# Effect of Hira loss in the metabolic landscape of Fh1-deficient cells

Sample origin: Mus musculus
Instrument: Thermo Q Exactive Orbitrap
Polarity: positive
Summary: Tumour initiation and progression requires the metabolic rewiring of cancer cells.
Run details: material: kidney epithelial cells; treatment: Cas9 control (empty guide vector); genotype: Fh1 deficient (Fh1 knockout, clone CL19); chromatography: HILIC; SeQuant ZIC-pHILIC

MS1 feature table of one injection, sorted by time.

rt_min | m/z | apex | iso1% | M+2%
11.00 | 354.178 | 2.5e5 | - | -
11.02 | 377.150 | 1.1e6 | - | -
11.02 | 323.174 | 1.1e6 | - | -
11.02 | 264.054 | 6.6e5 | - | -
11.02 | 285.119 | 6.2e5 | - | -
11.04 | 264.047 | 1.5e6 | - | -
11.04 | 579.230 | 1.0e6 | - | -
11.04 | 638.193 | 6.9e5 | - | -
11.04 | 242.126 | 6.5e5 | - | -
11.06 | 606.248 | 1.7e6 | - | -
11.06 | 263.054 | 1.2e6 | - | -
11.06 | 628.229 | 7.2e5 | - | -
11.08 | 384.114 | 1.4e6 | - | -
11.08 | 212.081 | 9.4e5 | - | -
11.08 | 656.251 | 8.3e5 | - | -
11.08 | 158.154 | 6.5e5 | - | -
11.08 | 113.090 | 6.1e5 | - | -
11.10 | 156.042 | 5.9e5 | - | -
11.10 | 129.138 | 5.0e5 | - | -
11.10 | 228.123 | 5.0e5 | - | -
11.10 | 147.169 | 2.6e5 | - | -
11.12 | 184.057 | 9.8e5 | - | -
11.12 | 425.044 | 6.4e5 | - | -
11.12 | 184.009 | 5.8e5 | - | -
11.14 | 184.092 | 1.2e6 | - | -
11.14 | 389.121 | 1.1e6 | - | -
11.14 | 550.205 | 1.1e6 | - | -
11.14 | 86.096 | 6.8e5 | - | -
11.14 | 222.029 | 6.5e5 | - | -
11.14 | 192.033 | 6.0e5 | - | -
11.14 | 225.134 | 4.4e5 | - | -
11.14 | 101.060 | 4.3e5 | - | -
11.16 | 425.178 | 4.7e5 | - | -
11.16 | 125.107 | 4.0e5 | - | -
11.18 | 184.096 | 6.7e5 | - | -
11.18 | 607.251 | 4.9e5 | - | -
11.18 | 207.059 | 4.2e5 | - | -
11.19 | 397.155 | 1.8e6 | 12 | -
11.19 | 105.104 | 6.6e5 | - | -
11.19 | 205.082 | 5.8e5 | - | -
11.19 | 271.103 | 5.3e5 | - | -
11.21 | 184.140 | 6.1e5 | - | -
11.21 | 110.071 | 4.4e5 | - | -
11.21 | 184.049 | 4.0e5 | - | -
11.21 | 276.118 | 2.2e5 | - | -
11.23 | 355.011 | 7.2e5 | - | -
11.23 | 173.021 | 5.7e5 | - | -
11.25 | 442.185 | 1.5e6 | 24 | -
11.25 | 489.114 | 1.4e6 | - | -
11.25 | 98.984 | 1.4e6 | - | -
11.25 | 262.150 | 7.0e5 | - | -
11.25 | 129.102 | 5.0e5 | - | -
11.25 | 97.040 | 3.9e5 | - | -
11.25 | 104.102 | 1.9e5 | - | -
11.27 | 531.136 | 5.9e5 | - | -
11.27 | 132.102 | 4.8e5 | - | -
11.27 | 414.163 | 4.8e5 | - | -
11.27 | 357.008 | 4.2e5 | - | -
11.27 | 98.789 | 3.1e5 | - | -
11.29 | 131.118 | 1.1e6 | - | -
11.29 | 397.167 | 4.6e5 | - | -
11.29 | 96.064 | 3.8e5 | - | -
11.29 | 582.210 | 3.4e5 | - | -
11.31 | 88.076 | 1.8e6 | - | -
11.31 | 250.051 | 1.7e6 | - | -
11.31 | 279.686 | 4.3e5 | - | -
11.31 | 184.101 | 4.0e5 | - | -
11.31 | 456.184 | 3.9e5 | - | -
11.31 | 158.165 | 2.0e5 | - | -
11.33 | 260.053 | 7.7e5 | - | -
11.33 | 484.206 | 6.4e5 | - | -
11.33 | 300.194 | 5.7e5 | - | -
11.33 | 89.107 | 3.4e5 | - | -
11.33 | 394.189 | 3.0e5 | - | -
11.35 | 273.119 | 1.3e6 | - | -
11.35 | 348.070 | 9.8e5 | - | -
11.35 | 72.081 | 4.8e5 | - | -
11.35 | 275.103 | 4.7e5 | - | -
11.35 | 284.032 | 4.4e5 | - | -
11.35 | 289.161 | 3.9e5 | - | -
11.35 | 198.123 | 3.8e5 | - | -
11.35 | 199.180 | 2.7e5 | - | -
11.37 | 241.031 | 9.7e5 | - | -
11.37 | 136.062 | 4.5e5 | - | -
11.37 | 216.066 | 3.6e5 | - | -
11.37 | 106.050 | 2.9e5 | - | -
11.39 | 610.231 | 7.7e5 | - | -
11.39 | 330.072 | 6.6e5 | - | -
11.39 | 126.102 | 4.6e5 | - | -
11.39 | 298.096 | 3.2e5 | - | -
11.39 | 250.093 | 2.2e5 | - | -
11.41 | 144.048 | 1.5e6 | - | -
11.41 | 559.157 | 1.4e6 | 22 | -
11.41 | 186.221 | 3.7e5 | - | -
11.41 | 332.561 | 3.5e5 | - | -
11.41 | 190.116 | 3.0e5 | - | -
11.41 | 128.082 | 2.9e5 | - | -
11.41 | 405.199 | 2.9e5 | - | -
11.41 | 325.043 | 2.6e5 | - | -
11.43 | 476.199 | 9.7e5 | 16 | -
11.43 | 157.097 | 5.3e5 | - | -
11.43 | 140.082 | 4.1e5 | - | -
11.43 | 316.161 | 4.1e5 | - | -
11.43 | 179.048 | 3.7e5 | - | -
11.43 | 610.183 | 3.3e5 | - | -
11.43 | 139.018 | 2.7e5 | - | -
11.44 | 276.119 | 7.6e5 | - | -
11.44 | 296.064 | 6.1e5 | - | -
11.44 | 587.247 | 4.0e5 | 81 | -
11.44 | 266.108 | 2.9e5 | - | -
11.46 | 98.983 | 8.1e5 | - | -
11.46 | 156.138 | 3.9e5 | - | -
11.46 | 336.147 | 3.4e5 | - | -
11.46 | 271.151 | 3.3e5 | - | -
11.46 | 139.098 | 3.3e5 | - | -
11.48 | 506.205 | 2.8e5 | - | -
11.48 | 537.165 | 2.7e5 | - | -
11.48 | 205.037 | 2.6e5 | - | -
11.48 | 163.098 | 2.4e5 | - | -
11.50 | 212.109 | 1.2e6 | 22 | -
11.50 | 144.065 | 5.1e5 | - | -
11.50 | 212.115 | 4.9e5 | - | -
11.50 | 117.066 | 3.5e5 | - | -
11.50 | 505.221 | 3.0e5 | - | -
11.50 | 218.102 | 2.5e5 | - | -
11.52 | 258.110 | 1.5e6 | - | -
11.52 | 264.054 | 6.5e5 | - | -
11.52 | 405.009 | 4.4e5 | - | -
11.52 | 630.069 | 3.8e5 | - | -
11.52 | 235.154 | 3.8e5 | - | -
11.52 | 164.067 | 2.8e5 | - | -
11.52 | 184.049 | 1.9e5 | - | -
11.54 | 625.114 | 1.4e6 | 23 | -
11.54 | 422.035 | 6.8e5 | - | -
11.54 | 126.055 | 6.4e5 | - | -
11.54 | 138.055 | 5.6e5 | - | -
11.54 | 290.020 | 4.4e5 | - | -
11.54 | 232.140 | 4.2e5 | - | -
11.54 | 423.078 | 3.6e5 | - | -
11.54 | 168.065 | 2.6e5 | - | -
11.56 | 204.087 | 2.3e6 | - | -
11.56 | 132.077 | 1.8e6 | - | -
11.56 | 395.109 | 1.5e6 | - | -
11.56 | 340.027 | 1.2e6 | - | -
11.56 | 521.174 | 3.8e5 | - | -
11.56 | 288.225 | 3.5e5 | - | -
11.56 | 422.183 | 3.0e5 | - | -
11.56 | 184.052 | 2.0e5 | - | -
11.56 | 383.204 | 1.9e5 | - | -
11.58 | 187.107 | 9.4e5 | - | -
11.58 | 520.181 | 6.8e5 | - | -
11.58 | 215.102 | 4.2e5 | - | -
11.58 | 225.134 | 4.1e5 | - | -
11.58 | 125.090 | 3.5e5 | - | -
11.58 | 212.059 | 3.4e5 | - | -
11.58 | 234.024 | 3.3e5 | - | -
11.58 | 438.178 | 3.1e5 | - | -
11.58 | 486.280 | 2.9e5 | - | -
11.58 | 191.128 | 2.6e5 | - | -
11.60 | 615.154 | 5.2e5 | - | -
11.60 | 343.164 | 2.8e5 | - | -
11.60 | 245.149 | 2.6e5 | - | -
11.62 | 353.206 | 4.7e5 | - | -
11.62 | 196.080 | 4.0e5 | - | -
11.62 | 316.161 | 3.8e5 | - | -
11.62 | 274.092 | 3.6e5 | - | -
11.62 | 229.118 | 2.1e5 | - | -
11.64 | 324.059 | 6.9e5 | - | -
11.64 | 292.102 | 3.8e5 | - | -
11.64 | 116.071 | 3.7e5 | - | -
11.64 | 417.142 | 3.1e5 | - | -
11.64 | 161.092 | 3.0e5 | - | -
11.64 | 155.081 | 2.8e5 | - | -
11.64 | 358.163 | 2.6e5 | - | -
11.64 | 172.133 | 2.4e5 | - | -
11.64 | 184.096 | 2.3e5 | - | -
11.64 | 199.180 | 2.0e5 | - | -
11.66 | 88.076 | 1.8e6 | - | -
11.66 | 262.103 | 4.8e5 | - | -
11.66 | 100.112 | 4.7e5 | - | -
11.66 | 405.199 | 4.3e5 | - | -
11.66 | 226.107 | 3.3e5 | - | -
11.66 | 235.092 | 3.0e5 | - | -
11.66 | 344.227 | 2.9e5 | - | -
11.66 | 280.121 | 2.2e5 | - | -
11.66 | 142.097 | 2.1e5 | - | -
11.66 | 473.190 | 2.0e5 | - | -
11.68 | 151.086 | 2.7e5 | - | -
11.68 | 285.147 | 2.6e5 | - | -
11.68 | 84.044 | 2.5e5 | - | -
11.68 | 401.139 | 2.4e5 | 37 | -
11.68 | 262.143 | 2.2e5 | - | -
11.68 | 358.049 | 2.0e5 | - | -
11.70 | 92.071 | 5.2e5 | - | -
11.70 | 637.135 | 3.6e5 | - | -
11.70 | 822.432 | 1.9e5 | - | -
11.72 | 357.055 | 6.0e5 | - | -
11.72 | 414.259 | 3.5e5 | - | -
11.72 | 221.138 | 3.2e5 | - | -
11.73 | 98.984 | 8.0e5 | - | -
11.73 | 141.113 | 3.6e5 | - | -
11.73 | 166.086 | 3.3e5 | - | -
11.73 | 212.072 | 3.3e5 | - | -
11.73 | 374.062 | 2.9e5 | - | -
11.73 | 246.133 | 2.8e5 | - | -
11.73 | 210.113 | 2.1e5 | - | -
11.75 | 184.065 | 1.1e6 | - | -
11.75 | 102.055 | 2.6e5 | - | -
11.75 | 265.165 | 2.5e5 | - | -
11.75 | 349.197 | 2.1e5 | - | -
11.77 | 290.145 | 6.1e5 | - | -
11.77 | 81.045 | 5.0e5 | - | -
11.77 | 72.081 | 4.7e5 | - | -
11.77 | 138.066 | 2.8e5 | - | -
11.77 | 578.273 | 2.7e5 | - | -
11.77 | 299.162 | 2.4e5 | - | -
11.77 | 106.086 | 2.4e5 | - | -
11.77 | 385.196 | 2.2e5 | - | -
11.79 | 445.164 | 1.9e6 | 17 | -
11.79 | 88.076 | 1.8e6 | 5 | -
11.79 | 300.194 | 1.1e6 | - | -
11.79 | 89.107 | 6.7e5 | - | -
11.79 | 330.072 | 5.3e5 | - | -
11.79 | 126.102 | 4.0e5 | - | -
11.79 | 86.096 | 3.8e5 | - | -
11.79 | 110.071 | 3.1e5 | - | -
11.79 | 187.127 | 3.0e5 | - | -
11.79 | 243.137 | 2.7e5 | - | -
11.79 | 128.082 | 2.7e5 | - | -
11.79 | 129.138 | 2.5e5 | - | -
11.79 | 158.165 | 2.5e5 | - | -
11.79 | 656.251 | 1.9e5 | - | -
11.81 | 258.662 | 1.5e6 | 32 | -
11.81 | 157.170 | 8.5e5 | 8 | -
11.81 | 304.161 | 8.2e5 | - | -
11.81 | 275.103 | 4.6e5 | - | -
11.81 | 541.160 | 3.2e5 | - | -
11.81 | 168.113 | 2.7e5 | - | -
11.81 | 273.119 | 2.7e5 | - | -
11.81 | 76.076 | 2.6e5 | - | -
11.81 | 273.147 | 1.9e5 | - | -
11.83 | 260.196 | 2.1e6 | 12 | -
11.85 | 401.247 | 5.5e5 | - | -
11.85 | 372.065 | 2.8e5 | - | -
11.87 | 171.076 | 3.5e5 | - | -
11.87 | 244.118 | 3.2e5 | - | -
11.87 | 342.016 | 2.0e5 | - | -
11.87 | 450.018 | 1.9e5 | - | -
11.87 | 476.306 | 1.9e5 | - | -
11.87 | 388.226 | 1.9e5 | - | -
11.89 | 195.122 | 3.7e5 | - | -
11.89 | 212.117 | 3.0e5 | - | -
11.89 | 248.087 | 2.6e5 | - | -
11.89 | 199.180 | 2.4e5 | - | -
11.91 | 139.050 | 5.1e5 | - | -
11.91 | 331.201 | 2.6e5 | - | -
11.91 | 388.196 | 2.0e5 | - | -
11.93 | 134.117 | 3.5e5 | - | -
11.93 | 130.159 | 2.6e5 | - | -
11.93 | 230.140 | 2.3e5 | - | -
11.93 | 324.059 | 2.1e5 | - | -
11.93 | 212.060 | 2.1e5 | - | -
11.95 | 289.139 | 2.8e5 | - | -
11.95 | 144.085 | 2.5e5 | - | -
11.95 | 276.155 | 2.3e5 | - | -
11.97 | 228.123 | 5.0e5 | - | -
11.97 | 212.133 | 2.3e5 | - | -
11.97 | 228.195 | 1.9e5 | - | -
11.99 | 338.076 | 2.2e6 | 11 | -
11.99 | 302.138 | 1.9e5 | - | -
12.01 | 136.062 | 4.8e5 | - | -
12.01 | 250.988 | 2.1e5 | - | -
12.01 | 353.920 | 2.1e5 | - | -
12.01 | 242.158 | 2.0e5 | - | -
12.03 | 416.860 | 8.2e5 | - | -
12.03 | 438.842 | 6.1e5 | - | -
12.03 | 205.082 | 4.7e5 | - | -
12.03 | 433.886 | 3.9e5 | - | -
12.03 | 332.561 | 2.5e5 | - | -
12.03 | 358.875 | 2.4e5 | - | -
12.04 | 336.894 | 5.7e5 | - | -
12.06 | 193.133 | 3.3e5 | - | -
12.06 | 231.124 | 3.2e5 | - | -
12.06 | 537.165 | 2.1e5 | 42 | -
12.08 | 88.076 | 2.2e6 | - | -
12.08 | 90.091 | 2.0e6 | - | -
12.08 | 74.060 | 8.8e5 | - | -
12.08 | 190.957 | 3.3e5 | - | -
12.08 | 137.115 | 2.3e5 | - | -
12.08 | 254.994 | 1.9e5 | - | -
12.12 | 100.039 | 2.5e5 | - | -
12.12 | 84.044 | 2.1e5 | - | -
12.14 | 275.258 | 2.6e5 | - | -
12.16 | 188.958 | 4.1e5 | - | -
12.16 | 125.107 | 3.4e5 | - | -
12.16 | 176.961 | 2.2e5 | - | -
12.16 | 300.201 | 2.2e5 | - | -
12.16 | 199.108 | 1.9e5 | - | -
12.18 | 198.113 | 2.5e5 | - | -
12.20 | 243.026 | 3.1e5 | - | -
12.22 | 257.149 | 1.5e6 | - | -
12.22 | 191.066 | 8.2e5 | - | -
12.22 | 299.171 | 2.2e5 | - | -
12.24 | 261.037 | 2.3e5 | - | -
12.26 | 206.152 | 7.1e5 | - | -
12.28 | 98.984 | 5.8e5 | - | -
12.28 | 212.138 | 2.2e5 | - | -
12.31 | 205.154 | 1.3e6 | - | -
12.31 | 273.037 | 3.0e5 | - | -
12.31 | 425.178 | 2.9e5 | - | -
12.31 | 212.058 | 2.0e5 | - | -
12.33 | 395.161 | 9.9e5 | 25 | -
12.33 | 519.178 | 8.9e5 | 22 | -
12.33 | 502.217 | 8.1e5 | 12 | -
12.33 | 484.276 | 7.8e5 | 21 | -
12.33 | 313.111 | 6.1e5 | - | -
12.33 | 72.781 | 2.7e5 | - | -
12.33 | 190.097 | 1.9e5 | - | -
12.35 | 405.009 | 2.1e6 | 10 | -
12.35 | 157.170 | 5.2e5 | - | -
12.35 | 246.133 | 2.8e5 | - | -
12.35 | 160.076 | 2.3e5 | - | -
12.35 | 202.180 | 2.2e5 | - | -
12.35 | 198.185 | 2.1e5 | - | -
12.35 | 215.023 | 1.9e5 | - | -
12.37 | 422.035 | 1.8e6 | 9 | -
12.37 | 168.069 | 4.3e5 | - | -
12.37 | 212.117 | 4.0e5 | - | -
12.37 | 589.043 | 3.1e5 | - | -
12.37 | 120.081 | 2.1e5 | - | -
12.39 | 365.206 | 6.0e5 | - | -
12.39 | 212.111 | 5.8e5 | - | -
12.39 | 288.144 | 4.1e5 | - | -
12.39 | 567.062 | 2.8e5 | - | -
12.39 | 406.222 | 2.3e5 | - | -
12.39 | 184.097 | 2.0e5 | - | -
12.39 | 81.017 | 1.9e5 | - | -
12.41 | 383.217 | 1.9e6 | - | -
12.43 | 88.076 | 1.9e6 | 4 | -
12.43 | 205.143 | 4.6e5 | - | -
12.43 | 212.072 | 4.0e5 | - | -
12.47 | 177.051 | 1.3e6 | - | -
12.47 | 134.045 | 9.0e5 | - | -
12.47 | 186.016 | 3.6e5 | - | -
12.47 | 253.179 | 3.0e5 | - | -
12.47 | 200.128 | 2.1e5 | - | -
12.49 | 164.128 | 1.5e6 | - | -
12.49 | 118.086 | 9.9e5 | - | -
12.49 | 332.185 | 3.3e5 | - | -
12.49 | 159.040 | 2.6e5 | - | -
12.51 | 125.071 | 1.8e6 | - | -
12.51 | 235.080 | 3.2e5 | - | -
12.51 | 358.875 | 2.2e5 | - | -
12.51 | 460.823 | 1.9e5 | - | -
12.53 | 175.144 | 5.0e5 | - | -
12.55 | 427.094 | 6.9e5 | - | -
12.55 | 151.123 | 1.9e5 | - | -
12.59 | 353.206 | 4.3e5 | - | -
12.59 | 176.037 | 1.9e5 | - | -
12.63 | 74.097 | 1.9e6 | - | -
12.63 | 261.037 | 6.1e5 | - | -
12.63 | 278.063 | 5.0e5 | - | -
12.63 | 151.096 | 4.4e5 | - | -
12.63 | 91.054 | 3.2e5 | - | -
12.63 | 86.071 | 3.0e5 | - | -
12.63 | 97.040 | 2.7e5 | - | -
12.64 | 375.114 | 2.3e6 | 10 | -
12.64 | 313.175 | 6.0e5 | - | -
12.64 | 243.026 | 4.8e5 | - | -
12.64 | 225.015 | 4.4e5 | - | -
12.64 | 283.018 | 4.2e5 | - | -
12.64 | 127.039 | 3.5e5 | - | -
12.64 | 99.055 | 3.1e5 | - | -
12.64 | 396.168 | 2.5e5 | - | -
12.66 | 251.175 | 2.5e5 | - | -
12.66 | 291.640 | 2.4e5 | - | -
12.68 | 156.077 | 5.2e5 | - | -
12.68 | 144.085 | 2.2e5 | - | -
12.68 | 123.040 | 2.2e5 | - | -
12.70 | 114.091 | 1.4e6 | 13 | -
12.70 | 388.196 | 2.4e5 | - | -
12.72 | 332.999 | 6.2e5 | - | -
12.72 | 442.146 | 5.9e5 | 12 | -
12.72 | 336.893 | 3.1e5 | - | -
12.72 | 525.028 | 2.5e5 | - | -
12.74 | 213.094 | 1.7e6 | - | -
12.74 | 217.107 | 5.3e5 | - | -
12.74 | 559.157 | 4.5e5 | - | -
12.74 | 212.071 | 2.5e5 | - | -
12.74 | 280.121 | 2.1e5 | - | -
12.76 | 146.081 | 4.1e5 | - | -
12.76 | 372.544 | 3.9e5 | - | -
12.76 | 719.089 | 3.2e5 | - | -
12.76 | 183.078 | 3.2e5 | - | -
12.76 | 372.065 | 2.8e5 | - | -
12.76 | 335.090 | 2.6e5 | - | -
12.76 | 151.032 | 2.1e5 | - | -
12.76 | 328.201 | 1.9e5 | - | -
12.78 | 88.076 | 1.8e6 | - | -
12.78 | 744.081 | 3.5e5 | - | -
